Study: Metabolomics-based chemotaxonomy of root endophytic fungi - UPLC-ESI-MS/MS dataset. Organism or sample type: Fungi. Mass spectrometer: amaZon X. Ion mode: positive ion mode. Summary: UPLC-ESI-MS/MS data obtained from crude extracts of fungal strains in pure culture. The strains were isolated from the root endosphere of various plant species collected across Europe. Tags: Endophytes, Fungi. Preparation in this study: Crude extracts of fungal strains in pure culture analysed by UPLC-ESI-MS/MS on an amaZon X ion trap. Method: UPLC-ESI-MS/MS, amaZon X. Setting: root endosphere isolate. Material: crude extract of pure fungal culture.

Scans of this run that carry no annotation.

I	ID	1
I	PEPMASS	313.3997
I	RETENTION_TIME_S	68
Peak m/z,Intensity
103.1033,25
123.1572,39
137.0996,38
227.1285,47
239.1633,25
257.1667,47
294.1302,30
295.1953,100
295.9505,59
310.7741,24
//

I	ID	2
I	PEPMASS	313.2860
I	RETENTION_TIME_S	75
Peak m/z,Intensity
123.0833,71
235.9657,43
237.2384,39
253.1233,52
253.9820,36
257.2251,60
293.2715,41
293.7871,40
295.1370,100
296.0542,78
//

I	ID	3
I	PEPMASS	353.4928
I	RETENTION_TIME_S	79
Peak m/z,Intensity
214.9417,12
219.0345,20
227.1726,5
285.0068,8
307.1059,100
308.1382,12
309.2454,5
316.0552,5
334.1028,10
336.1473,16
//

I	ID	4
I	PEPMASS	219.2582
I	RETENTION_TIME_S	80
Peak m/z,Intensity
173.0029,100
176.9903,17
178.9996,19
189.0348,19
191.0768,59
195.8967,21
199.0437,27
201.1659,31
207.1157,15
213.9905,19
//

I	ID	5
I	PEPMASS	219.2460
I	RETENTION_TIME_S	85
Peak m/z,Intensity
157.1889,38
163.0843,31
173.0008,100
177.0487,61
190.9910,38
193.1467,41
195.1480,39
200.1828,35
201.0757,41
209.0408,73
//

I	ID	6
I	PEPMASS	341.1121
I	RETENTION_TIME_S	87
Peak m/z,Intensity
109.1150,57
265.2561,50
285.2775,92
296.0480,60
311.7720,60
312.7839,64
321.2144,73
322.0594,100
322.3391,56
322.8996,49
//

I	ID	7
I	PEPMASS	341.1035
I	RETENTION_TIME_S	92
Peak m/z,Intensity
111.0236,43
247.1351,49
265.1681,68
283.3089,40
285.1300,40
312.1999,60
320.9532,38
322.0373,100
323.1299,54
329.0530,47
//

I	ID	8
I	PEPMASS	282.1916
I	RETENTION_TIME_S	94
Peak m/z,Intensity
135.1087,14
177.1239,16
181.0748,13
220.0203,35
245.1591,19
247.2244,100
258.0119,63
259.0591,15
263.1124,32
265.2161,91
//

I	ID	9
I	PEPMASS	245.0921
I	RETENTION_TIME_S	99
Peak m/z,Intensity
120.1164,63
173.1060,23
199.0136,24
201.7803,16
206.9983,34
217.1325,100
225.0890,22
226.0845,36
227.0862,21
228.1683,23
//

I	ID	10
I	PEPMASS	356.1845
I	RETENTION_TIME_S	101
Peak m/z,Intensity
240.2193,16
285.2754,100
286.3015,18
308.0911,12
320.7327,4
335.8850,5
337.1288,7
337.9073,7
338.2196,9
339.0020,4
//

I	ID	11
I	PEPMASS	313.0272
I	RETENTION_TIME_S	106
Peak m/z,Intensity
109.1283,21
123.1056,26
125.1105,28
214.1467,24
218.9838,100
219.1207,27
238.9855,26
294.0507,24
295.1997,25
305.1155,26
//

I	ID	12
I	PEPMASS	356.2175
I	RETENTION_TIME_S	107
Peak m/z,Intensity
129.1424,4
240.2442,15
263.9647,6
285.2692,100
286.2528,19
308.1091,6
328.1260,5
337.1218,5
338.1011,5
338.9984,6
//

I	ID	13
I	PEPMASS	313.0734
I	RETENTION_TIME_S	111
Peak m/z,Intensity
109.1118,43
123.1208,35
219.0144,100
237.2730,35
267.2651,40
293.1359,67
293.9568,33
294.1946,32
295.1743,37
296.0701,57
//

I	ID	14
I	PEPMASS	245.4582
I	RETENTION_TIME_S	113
Peak m/z,Intensity
120.1206,77
191.7775,46
199.9961,37
209.0645,44
217.0803,53
225.1303,40
226.0891,91
227.0889,100
230.1792,64
231.8869,64
//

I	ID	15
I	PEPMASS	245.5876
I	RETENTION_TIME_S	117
Peak m/z,Intensity
114.0220,24
120.0767,90
173.0190,28
198.9625,16
202.0844,18
203.0852,15
216.1474,27
217.1091,100
226.1859,35
226.9939,26
//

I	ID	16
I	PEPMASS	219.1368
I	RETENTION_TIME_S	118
Peak m/z,Intensity
121.1232,44
140.9701,61
167.0843,40
171.0461,45
172.9242,63
173.1886,50
190.9810,46
201.0385,100
202.9579,44
209.0136,38
//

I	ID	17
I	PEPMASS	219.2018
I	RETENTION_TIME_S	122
Peak m/z,Intensity
135.9896,65
141.0379,75
146.1467,50
170.9361,100
173.0386,98
175.9487,69
188.9605,44
200.9909,71
203.1311,64
215.8345,46
//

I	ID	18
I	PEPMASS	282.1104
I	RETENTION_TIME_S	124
Peak m/z,Intensity
109.1413,19
135.1237,20
163.1826,19
220.0065,68
220.9594,20
247.2463,91
258.0744,99
259.1421,19
263.1735,43
265.2186,100
//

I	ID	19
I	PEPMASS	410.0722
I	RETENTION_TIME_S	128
Peak m/z,Intensity
134.0877,14
162.0856,32
190.0240,65
191.0095,19
283.1966,100
288.9227,15
289.1962,18
375.0381,14
381.9676,15
383.3427,13
//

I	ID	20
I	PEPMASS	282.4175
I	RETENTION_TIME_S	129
Peak m/z,Intensity
135.1015,17
149.0705,15
177.1289,13
220.9696,21
221.8903,13
245.1621,24
247.1848,100
258.0885,62
263.1698,32
265.2135,68
//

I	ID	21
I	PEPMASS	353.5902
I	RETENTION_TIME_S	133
Peak m/z,Intensity
214.9589,6
218.9736,14
232.1470,4
307.1077,100
308.1215,13
334.0928,11
335.1130,8
336.0102,6
//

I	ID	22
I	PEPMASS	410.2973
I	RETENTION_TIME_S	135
Peak m/z,Intensity
162.1045,20
190.0602,57
213.0834,11
283.1290,100
284.1594,24
288.7380,8
289.0635,13
364.9641,10
391.1139,13
396.2647,8
//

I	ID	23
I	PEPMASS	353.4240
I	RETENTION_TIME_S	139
Peak m/z,Intensity
214.9357,6
219.0076,23
248.8671,5
307.1048,100
308.0758,7
324.9896,4
334.0856,17
334.9659,4
335.1478,5
335.3306,5
//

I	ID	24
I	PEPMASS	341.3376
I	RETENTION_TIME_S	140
Peak m/z,Intensity
109.0453,65
264.9219,54
265.1827,100
282.1324,50
283.0450,51
321.8262,51
322.3636,57
323.2407,50
324.1212,93
338.8058,67
//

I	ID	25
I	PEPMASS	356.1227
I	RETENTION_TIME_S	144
Peak m/z,Intensity
240.2319,15
285.2975,100
286.2722,14
308.0689,11
309.1025,6
336.0948,6
337.1167,7
338.1094,9
339.1854,8
345.1608,7
//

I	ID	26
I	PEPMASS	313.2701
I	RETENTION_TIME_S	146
Peak m/z,Intensity
123.1238,52
219.1238,46
236.0392,73
253.1883,40
257.2379,100
277.0617,43
290.8668,41
294.1276,85
295.1263,74
296.0784,81
//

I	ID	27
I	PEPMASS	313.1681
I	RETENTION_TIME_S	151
Peak m/z,Intensity
219.0329,100
253.1329,53
257.0159,28
258.2599,30
267.1084,26
277.2502,36
292.9727,26
294.1270,49
296.0369,48
302.1297,36
//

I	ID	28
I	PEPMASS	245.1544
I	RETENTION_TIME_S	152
Peak m/z,Intensity
120.0506,91
159.0528,20
167.0259,26
183.9675,21
207.0542,36
209.0383,40
217.1102,100
225.1597,48
227.0301,87
236.0531,23
//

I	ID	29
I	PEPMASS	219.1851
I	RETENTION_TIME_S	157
Peak m/z,Intensity
173.0202,45
175.9699,77
188.9020,100
191.0510,48
199.1515,38
200.2452,44
200.9967,78
201.8710,55
208.9692,72
209.9652,49
//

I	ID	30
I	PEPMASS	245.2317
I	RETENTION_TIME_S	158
Peak m/z,Intensity
114.0844,37
120.0853,100
185.0768,38
186.1262,39
207.0192,35
209.0300,46
215.0907,77
217.1498,75
227.0346,49
241.2886,39
//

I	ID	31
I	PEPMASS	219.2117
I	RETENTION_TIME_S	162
Peak m/z,Intensity
129.1468,43
142.0530,37
170.9983,52
173.0034,100
188.9560,33
190.9570,44
198.9365,81
200.0219,89
200.9972,42
207.2095,71
//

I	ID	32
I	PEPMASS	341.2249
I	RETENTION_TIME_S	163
Peak m/z,Intensity
109.1330,44
247.1916,74
284.6901,51
295.8799,47
311.9010,78
322.1848,88
324.1333,100
331.1667,52
336.8343,44
337.9003,58
//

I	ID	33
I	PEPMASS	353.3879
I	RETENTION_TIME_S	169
Peak m/z,Intensity
219.0343,11
307.1324,100
308.0508,18
334.1326,8
//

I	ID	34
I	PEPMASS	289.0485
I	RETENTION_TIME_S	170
Peak m/z,Intensity
241.0408,52
251.0405,23
259.0720,28
260.9588,27
261.2252,43
269.0865,22
270.2245,36
271.0870,100
272.0804,32
286.0175,64
//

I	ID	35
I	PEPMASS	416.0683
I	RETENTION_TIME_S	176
Peak m/z,Intensity
172.0388,17
228.0564,45
244.1191,13
245.1373,100
346.1572,11
369.1750,17
369.9442,20
379.7895,11
393.9180,10
398.0865,18
//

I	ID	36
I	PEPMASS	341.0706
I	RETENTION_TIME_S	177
Peak m/z,Intensity
247.0522,50
265.1159,45
285.2358,71
309.0845,48
313.8666,71
321.0203,85
322.1943,100
322.9644,67
323.3217,48
324.0024,69
//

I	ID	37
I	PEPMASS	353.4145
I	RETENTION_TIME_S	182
Peak m/z,Intensity
219.0171,18
220.0614,12
307.1029,100
308.0699,8
334.0494,6
//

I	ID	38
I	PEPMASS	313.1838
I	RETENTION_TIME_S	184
Peak m/z,Intensity
145.0033,65
177.0305,82
187.9794,78
218.9826,100
250.9178,32
253.1355,27
257.2169,31
293.1785,48
294.0341,90
295.0727,32
//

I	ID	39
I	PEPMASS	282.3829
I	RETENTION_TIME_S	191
Peak m/z,Intensity
133.1113,13
177.1515,21
191.1366,16
221.0148,21
247.1501,76
258.0330,100
259.0108,15
263.0537,34
263.9981,24
265.2530,93
//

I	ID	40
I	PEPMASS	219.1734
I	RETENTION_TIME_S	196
Peak m/z,Intensity
140.8548,24
144.9278,19
173.1273,45
191.0314,100
192.0762,24
194.8050,35
200.0763,27
201.0661,60
201.2300,26
209.1994,32
//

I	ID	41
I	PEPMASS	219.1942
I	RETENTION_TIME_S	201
Peak m/z,Intensity
101.1081,26
121.0773,21
125.1113,32
159.1199,35
172.9823,27
177.0145,57
183.1409,37
198.9762,20
201.1007,100
209.9164,46
//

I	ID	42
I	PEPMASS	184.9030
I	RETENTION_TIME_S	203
Peak m/z,Intensity
122.1153,17
123.0972,38
141.9476,100
143.9902,15
154.9996,31
155.8931,21
160.0001,77
161.8966,17
165.0448,44
168.0087,20
//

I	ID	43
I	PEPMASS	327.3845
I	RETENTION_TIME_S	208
Peak m/z,Intensity
133.1279,100
177.0420,35
235.9662,37
239.1577,18
283.1997,39
295.7094,17
305.1390,22
308.0969,15
309.2448,22
309.9799,14
//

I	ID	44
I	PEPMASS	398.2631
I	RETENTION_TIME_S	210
Peak m/z,Intensity
236.0338,82
263.9364,45
307.1313,100
310.0077,31
352.9958,46
362.0804,42
378.9929,47
379.1935,32
379.9716,37
381.1501,32
//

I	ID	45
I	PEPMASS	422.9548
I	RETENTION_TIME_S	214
Peak m/z,Intensity
361.0237,96
378.0545,100
379.1000,60
381.0829,81
383.0468,60
392.8723,63
403.9630,85
405.1864,89
409.4917,75
412.6546,75
//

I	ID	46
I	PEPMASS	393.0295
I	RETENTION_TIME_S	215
Peak m/z,Intensity
216.0501,33
217.0842,4
300.0886,100
301.0787,20
333.1015,9
343.0432,8
361.0885,27
375.0921,32
376.1151,5
//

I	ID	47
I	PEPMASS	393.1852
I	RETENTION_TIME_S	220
Peak m/z,Intensity
216.0254,33
217.0287,5
300.1098,100
301.0837,15
333.0749,13
343.0291,8
361.0916,24
375.0564,45
376.0550,5
385.0946,7
//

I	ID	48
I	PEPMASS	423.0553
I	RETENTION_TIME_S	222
Peak m/z,Intensity
157.0600,86
241.0993,51
386.3987,67
388.0833,56
403.1967,45
404.1339,100
404.3792,53
405.8895,79
406.2920,57
407.2023,69
//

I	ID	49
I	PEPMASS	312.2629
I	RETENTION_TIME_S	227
Peak m/z,Intensity
117.0803,8
145.0574,74
146.1476,5
177.0177,100
178.0486,10
188.0470,62
//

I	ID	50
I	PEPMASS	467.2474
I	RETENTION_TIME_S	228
Peak m/z,Intensity
379.1317,55
419.1903,60
428.9554,62
431.2007,53
432.1432,83
433.0708,68
447.0938,62
448.2190,81
449.0280,70
451.1247,100
//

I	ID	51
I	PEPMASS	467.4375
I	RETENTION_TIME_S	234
Peak m/z,Intensity
335.0678,76
368.0590,91
396.2771,72
404.9503,67
423.1240,90
430.0278,75
431.0703,90
441.4004,63
449.1571,100
450.2792,63
//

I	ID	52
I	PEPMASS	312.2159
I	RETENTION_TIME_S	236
Peak m/z,Intensity
145.0682,33
177.0333,100
218.9888,80
240.0935,30
274.0095,40
275.2324,36
292.0933,49
293.0085,41
294.0210,62
296.0210,41
//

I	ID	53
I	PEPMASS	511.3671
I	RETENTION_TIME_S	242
Peak m/z,Intensity
260.1817,30
349.0803,30
406.4883,36
449.0923,29
467.1818,100
492.2537,28
493.0535,31
494.9865,41
495.2140,32
501.7972,29
//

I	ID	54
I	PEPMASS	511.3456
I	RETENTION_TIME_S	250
Peak m/z,Intensity
466.7899,42
467.1969,100
471.9853,44
474.8944,55
483.0969,44
492.0907,67
493.3091,84
493.8797,43
494.1448,86
504.4594,44
//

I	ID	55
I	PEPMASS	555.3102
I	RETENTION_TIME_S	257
Peak m/z,Intensity
379.1765,40
403.0218,49
463.3969,45
491.3152,92
511.2253,100
518.0596,43
533.8020,50
536.1904,75
537.1317,65
545.0842,51
//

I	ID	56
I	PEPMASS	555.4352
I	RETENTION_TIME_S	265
Peak m/z,Intensity
325.0586,33
326.1249,38
491.2097,100
492.2961,46
508.0272,25
508.6064,26
519.0751,43
533.1375,33
537.0807,33
538.2433,29
//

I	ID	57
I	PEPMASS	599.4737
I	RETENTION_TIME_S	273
Peak m/z,Intensity
541.2087,72
553.0208,76
555.2722,74
562.8989,100
567.3632,71
579.8544,99
580.3024,97
580.9666,83
581.2527,99
588.4650,90
//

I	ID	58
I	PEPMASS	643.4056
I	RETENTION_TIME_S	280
Peak m/z,Intensity
580.1364,35
597.0499,39
599.2836,75
605.5023,38
607.2725,100
623.8968,44
624.2130,62
624.4941,71
624.8564,40
625.2844,63
//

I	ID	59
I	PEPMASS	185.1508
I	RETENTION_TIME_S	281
Peak m/z,Intensity
124.9906,28
129.1136,55
139.0045,65
141.9863,100
149.0844,24
159.9001,49
160.9770,42
165.0133,31
//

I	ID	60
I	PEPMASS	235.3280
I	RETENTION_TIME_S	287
Peak m/z,Intensity
101.0947,4
191.0310,100
215.1013,11
216.1028,4
216.9573,14
//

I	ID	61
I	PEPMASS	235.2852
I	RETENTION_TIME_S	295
Peak m/z,Intensity
111.1143,18
148.0421,22
159.1857,29
177.1319,54
189.8933,60
191.0249,100
204.0177,19
206.9361,31
215.0449,43
219.0951,39
//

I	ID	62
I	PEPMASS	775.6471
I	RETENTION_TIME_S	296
Peak m/z,Intensity
714.2330,53
731.4197,60
737.8909,100
742.5604,53
747.0723,72
756.2327,74
757.1557,67
758.2145,56
764.4658,68
773.3014,53
//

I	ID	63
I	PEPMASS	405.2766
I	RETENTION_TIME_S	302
Peak m/z,Intensity
245.1755,4
247.1523,11
263.1559,4
265.1613,5
385.1956,6
387.1848,100
388.1831,23
395.1684,4
//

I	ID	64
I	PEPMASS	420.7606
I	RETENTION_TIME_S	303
Peak m/z,Intensity
226.8295,17
244.8494,4
249.1360,5
261.1249,7
279.1557,5
401.1955,100
402.1853,28
403.1413,26
404.1855,4
//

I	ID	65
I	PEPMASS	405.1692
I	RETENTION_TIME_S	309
Peak m/z,Intensity
247.1651,10
265.1549,4
349.0611,14
363.0920,11
385.1472,6
387.1824,100
388.1692,27
//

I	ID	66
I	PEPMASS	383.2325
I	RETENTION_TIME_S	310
Peak m/z,Intensity
311.1786,13
312.1972,5
329.1931,44
330.1813,14
347.1859,100
348.1685,22
363.1527,5
365.1974,60
366.1928,6
//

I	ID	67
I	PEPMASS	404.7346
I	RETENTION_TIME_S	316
Peak m/z,Intensity
245.1265,31
247.1814,21
249.1298,61
263.1141,86
265.1055,58
357.1838,19
385.1599,100
386.0941,36
387.1452,75
388.1584,26
//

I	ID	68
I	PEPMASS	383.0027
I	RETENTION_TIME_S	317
Peak m/z,Intensity
309.1490,9
327.1618,23
328.1715,7
329.1633,9
345.1917,22
347.1581,41
363.1734,100
364.1349,18
365.1746,42
366.0981,6
//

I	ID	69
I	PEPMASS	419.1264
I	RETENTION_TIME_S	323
Peak m/z,Intensity
217.0941,15
247.1509,16
355.0732,13
362.0722,100
363.1046,82
364.1076,11
399.0855,62
400.0988,23
401.1166,81
402.1441,25
//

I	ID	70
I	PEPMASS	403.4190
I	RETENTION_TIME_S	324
Peak m/z,Intensity
247.1346,100
263.1714,14
265.1539,33
359.1902,23
383.1259,18
384.1306,8
385.0971,20
386.2089,7
387.1660,52
393.6631,7
//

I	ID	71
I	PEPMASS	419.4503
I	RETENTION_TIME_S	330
Peak m/z,Intensity
324.1063,6
362.1453,23
363.0809,100
364.0494,18
//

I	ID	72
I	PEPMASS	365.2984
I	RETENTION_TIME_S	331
Peak m/z,Intensity
187.2159,4
205.1414,5
293.1507,5
311.1671,17
329.1979,53
330.1953,6
347.1776,100
348.1763,15
//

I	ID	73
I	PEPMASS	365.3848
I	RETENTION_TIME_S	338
Peak m/z,Intensity
189.1889,6
311.1823,12
329.1881,55
330.1726,8
347.1684,100
348.1762,15
//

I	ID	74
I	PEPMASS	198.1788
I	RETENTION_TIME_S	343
Peak m/z,Intensity
100.0244,12
125.0493,31
139.0555,100
141.8642,7
153.1108,54
163.0218,19
180.0010,32
180.8732,63
181.0570,23
//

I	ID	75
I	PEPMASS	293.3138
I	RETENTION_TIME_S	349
Peak m/z,Intensity
229.0776,6
231.0775,9
239.0473,7
247.0763,13
257.0459,99
258.0868,7
275.0350,100
276.0377,4
//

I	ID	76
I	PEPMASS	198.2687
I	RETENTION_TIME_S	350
Peak m/z,Intensity
100.0496,19
125.0312,32
126.0528,17
138.0700,14
139.0366,29
153.0268,100
163.1156,31
171.0529,15
179.9646,15
181.1483,24
//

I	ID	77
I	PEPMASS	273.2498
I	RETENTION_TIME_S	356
Peak m/z,Intensity
144.0146,16
197.0254,14
205.0729,100
210.9974,14
214.0681,19
240.9977,32
243.0285,16
245.0449,23
256.0860,14
258.0116,12
//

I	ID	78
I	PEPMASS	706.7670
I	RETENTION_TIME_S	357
Peak m/z,Intensity
305.0991,4
380.2981,6
398.3482,32
399.3164,12
400.2920,4
560.2999,100
561.3475,40
562.2952,11
688.0436,5
689.0975,8
//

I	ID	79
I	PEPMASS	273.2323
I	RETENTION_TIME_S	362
Peak m/z,Intensity
144.1575,49
177.0230,48
183.9906,65
204.9662,63
210.9505,48
235.0400,45
243.0567,100
244.1096,69
245.1698,92
255.1149,90
//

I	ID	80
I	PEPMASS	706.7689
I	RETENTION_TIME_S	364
Peak m/z,Intensity
398.3501,45
399.3570,11
413.1337,8
560.3485,100
561.4269,39
670.1982,13
671.1385,14
687.1669,23
688.1410,21
689.1252,23
//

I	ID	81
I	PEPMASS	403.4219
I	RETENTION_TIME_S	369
Peak m/z,Intensity
227.1250,43
245.1324,21
263.1318,100
264.1552,8
345.1309,6
357.1867,6
367.1338,38
385.1613,60
386.1173,16
387.1034,12
//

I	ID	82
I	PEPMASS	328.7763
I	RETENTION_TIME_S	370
Peak m/z,Intensity
147.1142,13
187.1204,17
189.1414,12
221.1287,12
237.1072,11
265.1717,10
273.1159,18
293.1720,47
309.1534,12
311.1315,100
//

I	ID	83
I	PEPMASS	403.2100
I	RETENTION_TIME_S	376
Peak m/z,Intensity
143.0511,10
261.0807,17
263.1340,12
288.0912,19
313.1603,66
357.1700,19
367.1650,15
383.1709,30
385.1617,100
386.1292,22
//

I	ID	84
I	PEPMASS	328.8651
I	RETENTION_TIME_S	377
Peak m/z,Intensity
187.1583,33
251.1318,17
269.0948,15
271.0912,15
285.1086,15
291.2248,22
293.1507,42
309.1894,59
310.0646,16
311.1656,100
//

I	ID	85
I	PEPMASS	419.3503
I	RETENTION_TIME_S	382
Peak m/z,Intensity
261.1669,100
262.1730,14
279.1606,9
373.2508,4
399.1308,5
401.1789,23
402.2011,7
//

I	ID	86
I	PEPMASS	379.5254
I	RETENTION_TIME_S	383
Peak m/z,Intensity
189.1385,4
311.1604,8
325.1405,5
329.2003,34
330.2177,6
343.1548,11
347.1760,100
348.1722,10
361.1586,22
//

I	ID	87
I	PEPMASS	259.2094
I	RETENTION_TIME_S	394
Peak m/z,Intensity
104.0152,25
191.0521,44
199.9286,22
203.2082,13
210.9901,44
216.8651,42
228.9906,90
240.9653,100
241.9903,81
//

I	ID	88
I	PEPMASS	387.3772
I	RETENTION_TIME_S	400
Peak m/z,Intensity
229.1307,7
247.1507,100
248.0919,16
341.1432,7
369.1610,30
370.1484,5
//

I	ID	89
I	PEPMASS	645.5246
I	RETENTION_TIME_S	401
Peak m/z,Intensity
487.1495,21
488.1373,9
505.1639,100
506.1651,54
507.0747,16
609.1040,11
626.1349,13
627.1804,79
628.1627,21
629.1119,13
//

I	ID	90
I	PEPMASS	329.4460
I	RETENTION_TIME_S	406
Peak m/z,Intensity
147.0512,12
187.1664,19
189.1510,12
251.1464,14
269.1458,10
283.1682,8
293.1468,41
294.1237,10
311.1416,100
312.1454,15
//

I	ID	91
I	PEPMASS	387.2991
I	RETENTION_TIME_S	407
Peak m/z,Intensity
163.0077,8
229.1122,100
230.1045,16
247.1394,10
369.1239,24
//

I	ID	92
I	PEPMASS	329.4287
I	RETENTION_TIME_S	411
Peak m/z,Intensity
147.1292,12
187.1689,19
247.1366,10
251.0618,10
255.1030,10
269.1554,10
273.1270,23
293.1459,48
311.1886,100
312.1742,17
//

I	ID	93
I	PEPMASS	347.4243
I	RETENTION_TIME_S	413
Peak m/z,Intensity
311.2011,11
329.1942,100
330.1835,20
//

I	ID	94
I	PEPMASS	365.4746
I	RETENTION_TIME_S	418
Peak m/z,Intensity
149.1104,5
169.0614,7
177.1114,8
293.1282,7
311.1729,19
329.1816,100
330.2024,23
347.1996,67
348.1961,6
349.1365,5
//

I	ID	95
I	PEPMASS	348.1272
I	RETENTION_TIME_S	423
Peak m/z,Intensity
185.1211,10
203.1102,12
221.1063,39
251.1236,13
295.1931,10
311.1914,11
313.2302,14
329.1837,100
330.1788,21
331.1769,26
//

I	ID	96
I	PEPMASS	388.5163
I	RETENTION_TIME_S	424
Peak m/z,Intensity
163.0597,15
229.1290,100
230.1873,14
231.1653,57
232.1412,12
247.1063,8
369.1861,79
370.1544,12
371.1848,52
372.1839,12
//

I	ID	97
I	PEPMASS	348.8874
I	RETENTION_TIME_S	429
Peak m/z,Intensity
185.1211,9
203.1122,10
221.1351,29
251.1203,14
289.1336,11
311.1414,12
313.2080,11
329.1847,100
330.1427,19
331.1886,19
//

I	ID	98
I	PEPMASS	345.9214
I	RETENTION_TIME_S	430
Peak m/z,Intensity
145.1530,10
287.1448,71
288.1698,14
291.1651,9
299.1852,10
309.1633,39
310.1583,8
327.1793,100
328.1423,19
329.1794,10
//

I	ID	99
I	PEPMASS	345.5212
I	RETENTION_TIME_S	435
Peak m/z,Intensity
145.1353,12
281.1545,10
287.1413,63
288.1413,10
291.0917,19
299.1952,14
309.1573,49
310.1688,15
327.1607,100
328.1200,20
//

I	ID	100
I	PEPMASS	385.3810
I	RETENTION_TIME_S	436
Peak m/z,Intensity
163.0095,37
227.0768,97
229.1317,36
245.0589,19
329.1688,26
330.1757,18
366.1686,21
367.1612,100
368.1949,25
375.1646,30
//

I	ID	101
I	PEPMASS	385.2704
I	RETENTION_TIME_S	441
Peak m/z,Intensity
163.0367,44
227.1013,100
228.1033,13
311.1072,9
329.1645,21
330.1712,10
347.1667,26
365.1911,19
367.1437,88
368.1625,17
//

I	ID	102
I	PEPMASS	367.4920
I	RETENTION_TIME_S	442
Peak m/z,Intensity
163.0319,15
227.1563,21
320.0375,4
330.1830,18
331.2172,100
332.2329,12
348.2156,20
349.2200,43
350.2264,6
//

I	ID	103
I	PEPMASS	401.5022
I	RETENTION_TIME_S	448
Peak m/z,Intensity
177.0332,5
193.0042,15
229.1717,5
231.1173,7
261.1484,100
262.1447,16
383.1484,10
385.1862,8
//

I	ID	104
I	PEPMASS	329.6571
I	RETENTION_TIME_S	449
Peak m/z,Intensity
119.1389,11
147.1299,13
187.1166,21
251.1472,11
265.1564,11
273.1596,13
283.1716,15
293.1418,56
311.1534,100
312.1848,20
//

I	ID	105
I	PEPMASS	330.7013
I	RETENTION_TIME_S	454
Peak m/z,Intensity
187.0978,10
189.1667,14
191.1947,11
221.0823,19
253.1729,10
277.1187,12
293.1400,12
295.1926,58
311.1971,24
313.1808,100
//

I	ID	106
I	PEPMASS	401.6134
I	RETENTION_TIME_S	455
Peak m/z,Intensity
193.0292,16
229.1258,6
261.1269,46
262.0175,5
262.1904,5
382.1641,5
383.1874,100
384.1598,20
385.2019,23
//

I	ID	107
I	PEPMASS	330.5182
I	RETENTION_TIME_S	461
Peak m/z,Intensity
147.1090,13
187.1528,23
189.1471,25
247.1010,15
273.0933,23
293.1768,52
295.1556,21
311.1725,100
312.1567,18
313.1767,60
//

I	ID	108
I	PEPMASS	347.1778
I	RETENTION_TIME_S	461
Peak m/z,Intensity
187.1155,14
189.1627,7
287.1710,9
289.1013,9
293.1576,10
311.1714,21
327.1814,30
328.1555,9
329.1932,100
330.2081,11
//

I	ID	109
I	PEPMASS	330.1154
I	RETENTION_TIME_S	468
Peak m/z,Intensity
187.1556,14
189.1499,15
191.1540,11
221.1246,10
235.1680,8
251.1523,7
293.1349,16
295.2050,47
311.1633,47
313.1831,100
//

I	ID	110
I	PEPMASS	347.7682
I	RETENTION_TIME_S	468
Peak m/z,Intensity
189.1595,7
221.0948,7
293.1626,8
295.1983,5
311.1699,17
312.2029,5
313.2288,10
329.1651,100
330.1510,22
331.1870,12
//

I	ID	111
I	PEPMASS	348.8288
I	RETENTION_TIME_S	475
Peak m/z,Intensity
311.2242,6
313.2002,9
329.2028,100
330.1719,23
331.1614,13
//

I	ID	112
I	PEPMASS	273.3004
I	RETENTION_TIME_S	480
Peak m/z,Intensity
197.0300,27
214.0842,34
227.0317,62
229.0536,27
240.9752,54
242.0219,37
243.1264,100
254.9072,51
255.0513,27
258.0049,51
//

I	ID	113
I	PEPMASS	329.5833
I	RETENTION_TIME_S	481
Peak m/z,Intensity
145.1523,9
147.1370,14
187.1291,18
189.1608,13
247.1517,16
255.1147,13
273.1352,24
293.1760,47
311.1528,100
312.1832,19
//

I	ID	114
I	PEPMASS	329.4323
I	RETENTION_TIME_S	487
Peak m/z,Intensity
133.0944,10
147.0759,12
187.1683,21
189.1182,18
247.0981,18
251.1018,13
273.1086,20
293.1778,59
311.1927,100
312.1937,19
//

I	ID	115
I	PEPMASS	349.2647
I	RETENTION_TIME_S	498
Peak m/z,Intensity
185.0830,19
203.0931,38
221.0892,79
222.0672,15
251.1609,35
295.1715,21
313.1691,45
329.1747,100
330.2172,24
331.1942,61
//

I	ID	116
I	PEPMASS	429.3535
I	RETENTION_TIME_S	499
Peak m/z,Intensity
271.1569,100
272.1459,20
273.0694,34
273.9733,5
369.1633,13
385.1218,6
411.1649,32
412.1624,9
413.1491,8
419.0647,6
//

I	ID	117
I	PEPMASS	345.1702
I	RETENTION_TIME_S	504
Peak m/z,Intensity
145.1178,13
147.1380,11
281.1451,11
287.1569,41
291.1552,21
299.1508,12
309.1537,48
310.1690,11
327.1511,100
328.1646,20
//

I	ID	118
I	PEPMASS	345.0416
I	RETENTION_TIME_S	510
Peak m/z,Intensity
261.1506,26
283.2018,38
287.1345,43
293.1701,79
309.1843,21
311.1799,95
312.1925,21
325.2059,100
326.1763,22
327.1340,41
//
